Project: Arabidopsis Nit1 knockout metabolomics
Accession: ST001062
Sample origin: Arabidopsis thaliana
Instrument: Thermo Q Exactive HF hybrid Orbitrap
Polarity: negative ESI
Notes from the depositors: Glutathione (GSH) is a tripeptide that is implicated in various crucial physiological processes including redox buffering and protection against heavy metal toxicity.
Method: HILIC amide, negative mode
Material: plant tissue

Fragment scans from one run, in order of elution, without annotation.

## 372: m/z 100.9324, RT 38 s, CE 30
74.917:1 100.932:100

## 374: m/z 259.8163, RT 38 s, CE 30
221.842:100 221.868:3 223.839:69 259.816:6

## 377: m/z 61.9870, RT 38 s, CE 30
61.987:100

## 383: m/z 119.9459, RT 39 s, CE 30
61.987:100 83.974:2 91.027:2

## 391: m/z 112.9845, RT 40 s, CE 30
67.650:88 77.760:97 90.831:100

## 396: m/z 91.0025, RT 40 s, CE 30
55.662:87 59.081:100

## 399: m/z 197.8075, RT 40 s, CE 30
61.987:3 103.919:1 123.901:1 141.911:2 153.899:2 160.841:31 162.838:82 177.903:1 197.807:100

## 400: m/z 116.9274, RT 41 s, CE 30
73.028:1 99.925:18 116.927:100

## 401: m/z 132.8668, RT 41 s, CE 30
71.013:3 115.002:7 127.926:2 130.156:2 132.867:100

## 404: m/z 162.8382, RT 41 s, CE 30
61.987:35 116.920:1 162.838:100

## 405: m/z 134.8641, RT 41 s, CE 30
55.802:1 63.853:2 89.246:1 111.838:1 134.864:100

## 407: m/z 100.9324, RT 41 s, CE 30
59.012:1 73.028:1 91.129:1 100.932:100
